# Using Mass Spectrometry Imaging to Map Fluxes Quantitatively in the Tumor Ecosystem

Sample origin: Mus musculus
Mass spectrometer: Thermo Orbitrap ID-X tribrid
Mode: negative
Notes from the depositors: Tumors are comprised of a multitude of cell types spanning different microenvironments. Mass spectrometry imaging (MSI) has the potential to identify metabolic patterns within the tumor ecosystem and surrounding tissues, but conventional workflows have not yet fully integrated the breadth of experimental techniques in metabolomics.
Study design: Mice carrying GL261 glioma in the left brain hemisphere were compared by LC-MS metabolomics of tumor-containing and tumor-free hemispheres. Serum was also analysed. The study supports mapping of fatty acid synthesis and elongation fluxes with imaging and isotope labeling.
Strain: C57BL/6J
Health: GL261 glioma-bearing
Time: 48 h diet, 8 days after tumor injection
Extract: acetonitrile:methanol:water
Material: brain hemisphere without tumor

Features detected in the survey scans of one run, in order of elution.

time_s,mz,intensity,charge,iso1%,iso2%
926,102.020,1.7e3,-,-,-
928,109.041,2.4e3,-,-,-
928,114.936,1.6e3,-,-,-
930,526.885,1.2e4,1,5,-
930,90.971,6.9e3,-,-,-
930,157.123,5.2e3,-,-,-
930,135.045,3.3e3,-,-,-
932,191.020,1.4e4,-,-,-
932,133.014,6.7e3,-,-,-
932,176.961,6.2e3,-,-,-
932,396.861,4.9e3,-,-,-
932,85.030,4.4e3,-,-,-
932,75.962,3.9e3,-,-,-
932,130.087,3.8e3,-,-,-
932,78.961,2.8e3,-,-,-
932,97.041,2.3e3,-,-,-
932,94.998,1.7e3,-,-,-
932,156.953,1.7e3,-,-,-
934,134.047,6.2e3,-,-,-
934,93.000,4.6e3,-,-,-
934,107.934,4.5e3,-,-,-
934,87.045,2.2e3,-,-,-
934,129.019,1.7e3,-,-,-
934,113.036,1.6e3,-,-,-
936,194.906,1.2e4,-,-,-
936,125.900,4.8e3,-,-,-
936,74.025,3.4e3,-,-,-
936,80.965,3.2e3,-,-,-
936,102.020,2.2e3,-,-,-
936,179.056,2.0e3,-,-,-
936,94.001,1.8e3,-,-,-
938,173.495,5.2e3,-,-,-
938,154.960,2.9e3,-,-,-
938,74.991,2.5e3,-,-,-
940,107.934,5.9e3,-,-,-
940,87.003,2.6e3,-,-,-
940,200.953,2.1e3,-,-,-
940,408.888,1.9e3,-,-,-
940,105.044,1.9e3,-,-,-
940,461.866,1.7e3,-,-,-
940,90.010,1.5e3,-,-,-
942,93.019,6.6e3,-,-,-
942,110.025,2.3e3,-,-,-
942,170.997,2.0e3,-,-,-
942,579.818,1.6e3,-,-,-
942,581.819,1.5e3,-,-,-
944,350.911,2.4e3,-,-,-
944,216.922,2.3e3,-,-,-
944,162.982,2.2e3,-,-,-
945,115.040,2.5e3,-,-,-
947,191.020,1.8e4,-,-,-
947,472.858,1.6e3,-,-,-
951,107.934,6.5e3,-,-,-
951,91.040,5.2e3,-,-,-
953,172.958,5.8e3,-,-,-
955,272.883,4.3e3,-,-,-
955,194.903,3.9e3,-,-,-
